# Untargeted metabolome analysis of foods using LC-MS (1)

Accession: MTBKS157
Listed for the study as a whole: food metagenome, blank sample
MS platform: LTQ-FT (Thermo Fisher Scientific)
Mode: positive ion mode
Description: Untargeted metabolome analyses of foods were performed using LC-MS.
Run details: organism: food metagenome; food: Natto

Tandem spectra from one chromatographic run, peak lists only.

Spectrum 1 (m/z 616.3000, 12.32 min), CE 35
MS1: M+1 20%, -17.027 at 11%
{457.3748 63; 465.3479 32; 483.3552 178; 484.3753 67; 501.3663 999; 572.4606 96; 598.4193 127; 599.4319 108}

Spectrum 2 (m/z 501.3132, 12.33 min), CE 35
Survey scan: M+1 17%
{272.2513 31; 369.3708 99; 387.3750 203; 483.2286 48; 484.3399 999}

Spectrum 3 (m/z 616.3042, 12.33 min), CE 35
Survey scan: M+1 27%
{457.3195 63; 483.3859 184; 484.4416 57; 501.3655 999; 572.4216 125; 598.4426 109; 599.4290 97}

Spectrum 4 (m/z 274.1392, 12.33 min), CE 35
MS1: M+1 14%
{140.9424 117; 168.9409 820; 187.0911 80; 203.0631 171; 239.0525 32; 256.1033 999; 257.1724 121; 264.8574 64}

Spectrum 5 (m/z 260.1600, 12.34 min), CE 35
{86.0167 132; 111.8601 100; 129.1432 223; 130.1066 51; 132.9901 43; 146.1133 127; 147.0675 306; 148.0938 68; 159.0413 30; 173.1959 46; 180.2042 103; 185.0984 74; 214.2234 54; 215.1381 276; 216.1568 60; 223.9357 125; 231.1295 46; 240.2544 84; 242.0812 999; 243.2165 590; 244.0797 44; 251.0803 856; 251.8847 190}

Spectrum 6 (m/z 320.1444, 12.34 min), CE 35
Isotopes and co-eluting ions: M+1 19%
{148.0460 56; 173.0641 38; 201.0699 173; 284.0299 65; 302.1210 999; 311.3373 71; 314.1470 31}

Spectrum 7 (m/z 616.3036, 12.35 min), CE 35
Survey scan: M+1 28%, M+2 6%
{457.3181 59; 483.3612 196; 484.3054 61; 501.3636 999; 572.3912 120; 598.3905 118; 599.3945 76}

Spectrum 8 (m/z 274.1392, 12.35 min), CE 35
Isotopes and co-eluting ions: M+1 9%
{141.0221 112; 168.9223 845; 187.0367 87; 203.1346 180; 256.0838 999; 257.1978 145; 265.1151 47}

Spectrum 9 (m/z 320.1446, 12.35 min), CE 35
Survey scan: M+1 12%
{120.0455 33; 148.0903 137; 201.0876 188; 203.1996 46; 215.0241 55; 274.9478 35; 284.1725 75; 287.7884 60; 290.8369 31; 296.3245 41; 302.1910 999; 303.1539 55; 314.3290 33}

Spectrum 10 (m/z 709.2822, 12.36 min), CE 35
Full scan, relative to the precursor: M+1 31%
{205.0355 932; 247.2588 140; 274.1746 139; 315.0380 136; 347.1319 224; 455.4064 738; 459.4606 163; 461.2621 300; 466.1914 219; 467.3062 710; 475.2933 170; 481.3397 171; 487.2909 138; 488.5350 177; 492.7181 145; 501.1205 185; 521.7053 164; 528.5804 275; 533.4384 232; 546.2661 157; 565.8689 218; 566.9844 196; 568.6243 339; 572.2847 293; 585.4444 279; 594.4720 411; 600.4430 211; 610.5844 312; 624.3614 184; 637.7402 496; 645.4494 271; 654.5595 315; 673.6616 541; 690.5073 999; 691.7189 420; 699.8286 133}

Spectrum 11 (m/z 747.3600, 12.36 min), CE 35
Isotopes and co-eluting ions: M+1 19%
{289.2724 195; 418.4847 41; 441.2916 38; 459.3239 46; 475.4057 33; 502.2631 48; 519.3961 999; 669.4042 38; 683.6339 34; 685.4623 46; 687.2714 32; 703.5036 138; 711.4240 52; 712.4179 87; 729.4586 325; 730.3934 305}

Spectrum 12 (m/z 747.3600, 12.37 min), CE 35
{289.2715 241; 441.0699 51; 459.2793 53; 475.4460 77; 484.3992 40; 502.3095 69; 519.3622 999; 520.4608 40; 669.1690 35; 685.4870 50; 703.5515 188; 705.3453 31; 711.4508 108; 712.4777 75; 713.4210 31; 729.5056 481; 730.5312 187}

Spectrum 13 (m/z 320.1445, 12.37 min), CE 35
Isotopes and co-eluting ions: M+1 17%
{147.9027 37; 173.0107 36; 201.0297 196; 284.1140 69; 302.1542 999; 310.9552 31; 311.8893 39}

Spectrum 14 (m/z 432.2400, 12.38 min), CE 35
{129.0104 39; 204.1560 136; 226.1747 47; 244.2276 60; 301.1835 56; 319.2446 59; 339.2080 140; 357.2975 310; 396.3692 55; 397.3439 61; 413.2633 34; 414.3290 999; 415.3459 210; 423.0297 79}

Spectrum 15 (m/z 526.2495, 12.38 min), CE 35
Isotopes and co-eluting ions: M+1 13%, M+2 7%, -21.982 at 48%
{213.1984 35; 230.1968 172; 248.1491 999; 278.9938 52; 363.3077 42; 379.0516 35; 380.1730 115; 447.2758 48; 490.2192 94; 491.3408 41; 508.2991 745; 509.4793 36}

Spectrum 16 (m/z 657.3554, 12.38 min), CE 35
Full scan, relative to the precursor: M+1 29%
{226.1382 41; 244.2198 131; 269.0565 94; 286.1481 31; 303.1584 53; 315.1658 57; 354.2397 54; 355.3041 68; 369.1002 34; 386.2699 34; 396.1892 66; 397.2365 55; 414.2521 242; 443.2527 999; 529.2991 37; 540.4568 41; 557.4260 42; 558.4428 134; 622.4631 37; 638.4241 91; 639.3958 500; 640.4007 226}

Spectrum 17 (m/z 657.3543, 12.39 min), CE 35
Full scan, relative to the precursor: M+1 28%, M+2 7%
{226.1853 40; 244.1906 154; 269.0276 50; 286.0561 39; 303.2005 34; 314.9863 43; 355.4310 34; 369.1472 33; 396.2209 36; 397.2326 49; 414.2534 254; 443.3370 999; 529.1731 31; 557.4263 57; 558.3173 82; 638.5798 79; 639.4213 364; 640.4654 192}

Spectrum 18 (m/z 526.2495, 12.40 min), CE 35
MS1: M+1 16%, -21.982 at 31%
{212.0866 41; 230.1989 188; 248.1561 999; 279.1310 49; 380.2061 131; 447.2823 54; 472.3526 36; 490.3423 123; 508.3239 741; 509.4268 34}

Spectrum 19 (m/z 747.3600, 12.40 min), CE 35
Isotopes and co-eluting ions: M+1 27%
{289.1727 170; 400.8524 31; 441.3071 43; 484.3650 35; 502.5670 48; 519.3533 999; 555.3815 43; 651.4448 30; 685.4602 42; 703.4550 180; 711.4576 39; 712.5193 85; 713.5994 35; 729.4914 373; 730.5500 184}

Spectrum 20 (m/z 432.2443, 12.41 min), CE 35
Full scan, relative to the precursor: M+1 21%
{129.0625 32; 204.1363 106; 226.1449 50; 244.1121 56; 301.2548 60; 310.9551 34; 319.1964 85; 339.2400 127; 357.2945 335; 396.2649 67; 397.3434 90; 413.7423 118; 414.3643 999; 415.3094 196; 422.8818 84; 423.9207 33}

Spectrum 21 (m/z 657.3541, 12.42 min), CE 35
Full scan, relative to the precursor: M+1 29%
{226.1445 52; 244.2430 163; 269.0768 69; 286.1606 36; 303.2435 33; 315.1205 59; 354.1825 48; 355.3089 45; 369.2574 33; 386.2490 32; 396.2135 61; 397.2919 104; 414.1984 258; 443.3199 999; 529.3810 44; 540.4434 31; 557.4108 33; 558.4084 100; 638.5525 60; 639.4343 430; 640.4702 214}

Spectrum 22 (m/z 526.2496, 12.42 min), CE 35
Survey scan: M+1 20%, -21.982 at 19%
{212.1449 60; 230.1322 185; 248.2111 999; 279.0733 41; 363.1379 42; 380.2089 135; 447.3187 36; 472.2610 35; 490.3080 103; 508.2706 705}

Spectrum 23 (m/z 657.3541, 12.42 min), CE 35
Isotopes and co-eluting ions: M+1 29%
{226.2540 58; 244.2174 145; 268.9890 82; 286.1933 42; 303.2269 42; 315.1142 47; 354.2848 53; 355.3748 72; 369.3397 33; 396.2426 50; 397.2138 81; 414.2252 268; 415.2943 68; 443.3300 999; 444.3158 274; 529.1987 37; 558.4048 63; 559.4340 36; 639.4299 368; 640.4177 348; 641.3882 128}

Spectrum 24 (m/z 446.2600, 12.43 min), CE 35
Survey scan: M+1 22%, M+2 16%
{129.0001 65; 147.0567 32; 200.1214 134; 201.1319 31; 218.1939 999; 242.2027 56; 300.1665 36; 333.2394 59; 367.3814 36; 410.2242 47; 411.3659 55; 427.3074 131; 428.3163 420; 429.3577 43; 436.8745 46}

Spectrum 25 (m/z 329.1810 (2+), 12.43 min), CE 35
{197.0764 38; 215.0346 32; 244.2461 56; 312.0338 32; 320.1396 203; 320.8466 34; 372.2845 34; 414.3216 44; 443.3315 97; 460.2882 139; 540.3387 30; 558.3073 999; 559.3697 90}

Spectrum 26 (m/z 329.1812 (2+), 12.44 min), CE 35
{197.0665 40; 215.1164 44; 244.2561 57; 279.3256 56; 320.1120 223; 320.8207 55; 372.2448 41; 414.1743 41; 443.2771 144; 460.3247 160; 540.3237 44; 557.7036 112; 558.3987 999; 559.4701 111}

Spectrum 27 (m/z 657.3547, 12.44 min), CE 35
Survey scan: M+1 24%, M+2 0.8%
{226.2353 46; 244.1598 136; 268.9993 93; 286.1362 42; 303.1998 45; 315.2989 55; 354.3382 62; 355.2991 75; 386.1831 33; 396.2722 58; 397.2974 67; 398.2672 32; 414.2415 261; 415.3750 61; 443.3257 999; 444.4129 343; 541.3661 32; 558.3192 80; 559.4930 49; 639.3723 309; 640.4075 409; 641.4338 119}

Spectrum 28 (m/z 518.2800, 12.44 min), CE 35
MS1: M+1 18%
{215.1357 50; 222.0775 118; 240.1009 168; 243.0987 223; 258.1406 672; 259.1722 32; 276.2034 999; 303.0658 31; 371.2358 36; 372.2449 163; 387.3810 76; 405.4046 75; 439.3521 53; 482.3358 126; 483.3538 82; 499.3481 67; 500.3427 322; 501.3566 52}

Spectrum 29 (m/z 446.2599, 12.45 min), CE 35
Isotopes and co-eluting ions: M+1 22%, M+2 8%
{129.0787 67; 147.0344 35; 200.0648 140; 201.1239 37; 218.1125 999; 229.1703 42; 244.1892 39; 300.1620 60; 333.2559 57; 410.2443 79; 411.2838 59; 427.3980 81; 428.3593 448; 429.3999 40}

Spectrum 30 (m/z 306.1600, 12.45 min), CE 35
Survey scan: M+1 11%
{140.0140 37; 157.0978 112; 158.0652 65; 174.0407 129; 175.1248 258; 216.9568 161; 246.1466 53; 247.2199 137; 271.1666 109; 272.2045 329; 273.2317 33; 288.3447 340; 289.2005 999; 297.2681 70}

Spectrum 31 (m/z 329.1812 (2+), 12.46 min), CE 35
{244.1216 55; 320.1586 190; 320.8461 45; 372.3338 42; 414.3535 42; 443.3784 111; 460.3098 97; 558.3417 999; 559.4312 135}

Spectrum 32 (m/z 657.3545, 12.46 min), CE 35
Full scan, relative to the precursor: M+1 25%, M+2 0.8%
{226.1627 40; 244.2276 155; 245.2285 33; 268.9982 95; 286.0309 42; 303.1794 41; 315.1700 38; 354.2114 54; 355.3121 76; 369.3139 38; 386.2676 38; 396.2455 51; 397.2141 80; 398.1733 37; 414.2286 257; 415.3463 94; 443.3008 999; 444.4194 402; 529.2909 36; 558.3499 79; 559.4507 50; 622.4774 31; 639.4145 381; 640.3894 362; 641.4962 145}

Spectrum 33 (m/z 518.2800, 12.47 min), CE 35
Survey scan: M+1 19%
{215.1120 52; 222.1632 105; 240.1225 242; 243.0576 197; 258.1488 679; 276.1450 999; 372.2382 159; 387.2716 66; 390.4203 30; 405.3106 68; 439.2706 64; 482.3255 126; 483.4136 82; 499.6774 103; 500.3718 193; 501.3364 36}

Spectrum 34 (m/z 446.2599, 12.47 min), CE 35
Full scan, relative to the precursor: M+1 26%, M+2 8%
{129.0375 51; 147.0819 37; 200.0560 144; 201.1895 32; 218.1196 999; 229.0588 49; 242.0792 31; 300.0831 43; 333.2120 73; 367.3407 31; 410.2263 63; 411.3043 70; 427.4018 121; 428.3375 431; 429.2606 41}

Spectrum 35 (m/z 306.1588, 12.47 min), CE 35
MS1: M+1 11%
{157.0045 93; 158.0234 66; 174.0592 99; 175.1552 232; 217.0732 104; 246.1913 76; 247.1759 122; 271.3030 94; 272.1928 218; 273.2495 36; 288.1886 313; 289.1487 999; 296.8085 98}

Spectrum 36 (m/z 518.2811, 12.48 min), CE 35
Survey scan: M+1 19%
{215.0939 44; 222.1538 122; 240.0988 195; 243.0712 200; 258.1084 785; 276.2085 999; 303.1923 57; 372.3367 162; 387.1696 67; 405.3624 64; 439.2363 59; 482.4512 176; 483.3880 79; 499.3250 59; 500.3641 265; 501.4036 36}

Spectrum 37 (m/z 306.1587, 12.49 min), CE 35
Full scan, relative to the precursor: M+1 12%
{140.0815 38; 157.0594 119; 158.0962 56; 174.0067 123; 175.0605 260; 216.9879 86; 246.1505 73; 247.1554 145; 271.1960 68; 272.1504 253; 273.1689 46; 288.1693 263; 289.2720 999}

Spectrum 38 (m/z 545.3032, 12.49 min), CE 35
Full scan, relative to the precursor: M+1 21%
{240.0842 44; 253.2276 222; 258.1757 93; 270.2910 200; 276.1600 46; 371.3222 108; 382.3088 145; 399.3616 431; 400.3122 31; 415.4374 113; 417.4239 249; 432.4717 31; 493.2095 36; 500.4586 140; 509.7842 35; 510.4417 183; 511.4190 92; 526.3629 87; 527.5283 296; 528.4127 999; 529.3976 44}

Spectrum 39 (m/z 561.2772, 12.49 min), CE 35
{235.2362 37; 253.2172 86; 291.2065 48; 309.2469 454; 327.2903 37; 349.2535 67; 350.2902 35; 367.1273 32; 385.2966 35; 406.3120 71; 414.3926 33; 424.3166 999; 446.2289 85; 464.3675 152; 525.5092 31; 526.3232 42; 542.4118 164; 543.3641 353; 544.4429 155}

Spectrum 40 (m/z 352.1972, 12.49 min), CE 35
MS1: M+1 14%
{110.0054 111; 155.9773 999; 334.2404 180; 343.3821 39}
